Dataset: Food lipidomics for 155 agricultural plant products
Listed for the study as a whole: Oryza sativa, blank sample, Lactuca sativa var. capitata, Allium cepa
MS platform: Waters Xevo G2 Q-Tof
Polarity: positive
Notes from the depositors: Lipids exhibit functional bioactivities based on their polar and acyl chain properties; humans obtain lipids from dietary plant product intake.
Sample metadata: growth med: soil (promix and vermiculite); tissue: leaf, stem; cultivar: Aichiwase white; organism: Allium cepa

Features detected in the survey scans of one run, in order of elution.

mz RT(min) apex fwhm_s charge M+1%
190.956 9.37 5.7e2 6 - -
545.511 9.37 4.7e2 3 - -
697.643 9.37 3.8e2 4 - -
1398.292 9.37 3.3e2 4 - -
872.569 9.37 8.7e2 7 - -
1372.276 9.37 7.8e2 6 1 82
819.779 9.37 6.7e2 5 - -
833.793 9.37 5.6e2 4 - -
129.103 9.37 5.1e2 4 - -
167.033 9.37 4.8e2 4 - -
785.514 9.37 3.7e2 9 - -
111.095 9.37 3.6e2 4 - -
750.767 9.39 5.8e2 8 1 50
733.755 9.39 4.0e2 7 1 72
427.382 9.39 2.9e2 5 - -
923.662 9.39 2.8e2 3 - -
727.711 9.39 2.8e2 3 - -
1371.263 9.40 4.9e2 7 - -
369.351 9.40 4.1e2 4 - -
764.748 9.40 3.2e2 3 - -
708.657 9.40 3.1e2 4 - -
690.500 9.41 8.0e2 4 - -
945.862 9.41 5.0e2 7 1 90
932.853 9.41 3.1e2 7 - -
905.815 9.42 1.5e3 3 - -
919.648 9.42 1.3e3 4 1 68
870.809 9.42 7.2e2 4 - -
613.571 9.42 4.9e2 7 - -
873.562 9.42 3.8e2 5 - -
630.591 9.42 3.6e2 5 - -
167.040 9.42 3.0e2 3 - -
844.789 9.43 6.0e2 6 - -
835.731 9.43 4.6e2 3 - -
241.204 9.43 3.9e2 11 - -
338.344 9.44 3.4e2 5 - -
726.704 9.44 2.9e2 8 - -
930.837 9.44 1.2e3 4 - -
980.861 9.44 7.5e2 6 1 68
279.162 9.44 5.6e2 3 - -
866.822 9.44 3.0e2 8 - -
930.874 9.45 7.4e2 4 - -
872.592 9.45 6.9e2 3 - -
922.659 9.45 6.5e2 3 - -
614.572 9.45 5.0e2 4 - -
872.545 9.47 6.3e2 2 - -
780.538 9.47 4.5e2 3 - -
784.532 9.47 3.5e2 2 - -
863.746 9.47 3.1e2 3 1 43
820.760 9.47 2.9e2 5 - -
129.106 9.47 2.9e2 5 - -
551.551 9.48 1.3e3 5 - -
427.370 9.48 5.1e2 2 - -
712.489 9.48 4.7e2 2 - -
207.161 9.48 4.6e2 3 - -
857.621 9.48 2.9e2 3 - -
809.761 9.48 2.9e2 5 - -
931.858 9.48 1.1e3 7 - -
568.588 9.48 9.1e2 4 - -
118.085 9.48 8.8e2 3 - -
909.649 9.48 4.2e2 5 1 55
859.635 9.48 4.0e2 4 - -
950.868 9.48 3.4e2 5 - -
892.841 9.48 3.2e2 4 - -
241.704 9.49 4.7e2 3 - -
129.102 9.49 3.2e2 5 - -
908.657 9.49 3.0e2 1 - -
167.033 9.49 2.7e2 1 - -
391.285 9.49 1.5e3 5 - -
149.020 9.49 8.6e2 2 - -
894.545 9.49 6.5e2 2 1 52
773.711 9.49 5.3e2 1 - -
714.514 9.49 4.3e2 2 - -
771.770 9.49 3.3e2 6 - -
909.843 9.50 1.0e3 2 - -
188.959 9.50 8.9e2 11 - -
810.795 9.50 5.5e2 1 - -
279.158 9.50 3.2e2 3 - -
907.649 9.50 3.2e2 3 - -
909.825 9.50 1.1e3 7 1 43
969.854 9.50 7.7e2 1 - -
569.588 9.50 3.6e2 5 - -
1427.387 9.51 6.7e2 2 - -
873.585 9.51 3.1e2 2 - -
552.562 9.51 5.1e2 2 - -
819.743 9.51 4.3e2 3 - -
690.476 9.51 3.3e2 1 - -
859.805 9.51 9.7e2 3 - -
844.799 9.51 4.5e2 1 - -
858.640 9.51 4.0e2 2 - -
395.363 9.51 3.9e2 6 - -
695.667 9.51 3.6e2 2 - -
892.540 9.51 3.1e2 2 - -
536.435 9.52 1.1e3 6 - -
908.808 9.52 9.3e2 1 - -
207.157 9.52 5.2e2 1 - -
575.491 9.52 3.9e2 1 - -
714.502 9.53 1.3e3 3 - -
1425.366 9.53 6.0e2 1 - -
969.872 9.53 5.9e2 1 - -
118.087 9.53 4.2e2 2 - -
